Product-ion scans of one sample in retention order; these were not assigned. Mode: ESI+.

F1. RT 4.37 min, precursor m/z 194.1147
| M/Z | RA |
| --- | --- |
| 194.118 | 100 |
| 171.986 | 38 |
| 169.026 | 34 |
| 162.070 | 40 |
| 162.001 | 35 |
| 159.014 | 50 |
| 138.066 | 35 |
| 136.066 | 30 |
| 119.051 | 36 |
| 117.958 | 29 |
| 109.959 | 40 |
| 109.100 | 44 |
| 76.929 | 50 |

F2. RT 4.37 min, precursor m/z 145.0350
| M/Z | RA |
| --- | --- |
| 145.037 | 28 |
| 125.993 | 32 |
| 125.935 | 43 |
| 122.020 | 100 |
| 121.064 | 38 |
| 104.040 | 32 |
| 104.003 | 41 |
| 97.989 | 33 |
| 85.958 | 35 |
| 84.963 | 28 |

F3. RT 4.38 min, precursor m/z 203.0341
| M/Z | RA |
| --- | --- |
| 187.125 | 23 |
| 183.101 | 26 |
| 182.061 | 64 |
| 180.103 | 72 |
| 180.015 | 43 |
| 179.184 | 54 |
| 177.011 | 42 |
| 162.042 | 34 |
| 162.006 | 18 |
| 144.992 | 32 |
| 144.001 | 100 |
| 98.070 | 44 |

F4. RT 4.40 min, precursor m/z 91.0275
| M/Z | RA |
| --- | --- |
| 88.024 | 100 |
| 84.750 | 15 |
| 79.018 | 28 |

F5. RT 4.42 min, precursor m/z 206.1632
| M/Z | RA |
| --- | --- |
| 202.168 | 14 |
| 183.146 | 100 |
| 166.146 | 24 |
| 165.137 | 91 |
| 156.147 | 15 |
| 143.991 | 14 |
| 139.133 | 29 |
| 138.127 | 59 |
| 131.006 | 15 |
| 111.134 | 14 |
| 111.116 | 40 |
| 97.070 | 18 |
| 96.083 | 23 |
| 91.982 | 14 |

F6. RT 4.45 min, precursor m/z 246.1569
| M/Z | RA |
| --- | --- |
| 227.066 | 15 |
| 212.037 | 20 |
| 211.132 | 24 |
| 207.895 | 20 |
| 205.016 | 23 |
| 204.021 | 16 |
| 199.063 | 16 |
| 188.119 | 24 |
| 187.121 | 100 |
| 185.013 | 17 |
| 171.004 | 17 |
| 159.090 | 18 |
| 83.020 | 16 |
| 82.027 | 34 |

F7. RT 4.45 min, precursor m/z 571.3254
| M/Z | RA |
| --- | --- |
| 569.372 | 71 |
| 531.489 | 80 |
| 475.217 | 72 |
| 457.047 | 100 |
| 407.182 | 67 |
| 403.193 | 67 |
| 395.479 | 99 |
| 293.091 | 76 |
| 284.886 | 76 |
| 236.080 | 69 |
| 229.854 | 65 |
| 222.070 | 72 |
| 202.103 | 69 |
| 180.141 | 73 |

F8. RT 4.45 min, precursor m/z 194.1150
| M/Z | RA |
| --- | --- |
| 194.117 | 100 |
| 185.113 | 3 |
| 177.027 | 7 |
| 169.973 | 21 |
| 163.071 | 21 |
| 159.007 | 22 |
| 138.073 | 22 |
| 136.078 | 27 |
| 135.042 | 45 |
| 134.937 | 21 |
| 133.965 | 19 |
| 133.083 | 24 |

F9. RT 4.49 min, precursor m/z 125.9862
| M/Z | RA |
| --- | --- |
| 124.050 | 52 |
| 109.098 | 22 |
| 103.973 | 38 |
| 102.974 | 40 |
| 84.959 | 100 |

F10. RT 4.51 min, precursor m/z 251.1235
| M/Z | RA |
| --- | --- |
| 251.125 | 100 |
| 246.969 | 11 |
| 235.088 | 19 |
| 233.145 | 14 |
| 228.055 | 15 |
| 220.110 | 16 |
| 211.016 | 14 |
| 183.987 | 13 |
| 180.066 | 14 |
| 179.059 | 13 |
| 137.051 | 15 |
| 117.066 | 17 |
| 105.034 | 18 |
| 98.979 | 11 |

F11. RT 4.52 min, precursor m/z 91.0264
| M/Z | RA |
| --- | --- |
| 88.520 | 47 |
| 88.022 | 73 |
| 81.520 | 45 |
| 79.017 | 100 |

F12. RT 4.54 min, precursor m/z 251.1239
| M/Z | RA |
| --- | --- |
| 245.077 | 50 |
| 235.094 | 68 |
| 232.065 | 47 |
| 211.060 | 60 |
| 211.016 | 100 |
| 207.102 | 85 |
| 192.068 | 78 |
| 191.009 | 60 |
| 151.062 | 87 |
| 125.097 | 65 |
| 124.039 | 63 |
| 115.002 | 84 |
| 84.960 | 65 |

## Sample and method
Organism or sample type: Homo sapiens
Instrument: maXis
Study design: Forensic study of skin chemistry from swabs of volunteers' hands (fingers and palm) and of their personal objects such as phones, keys and wallets. Samples come from many healthy volunteers, analysed by LC-MS/MS.
Material: skin swab, pinky finger
Method: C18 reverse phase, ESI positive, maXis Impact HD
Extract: ethanol-water (1:1)
Project: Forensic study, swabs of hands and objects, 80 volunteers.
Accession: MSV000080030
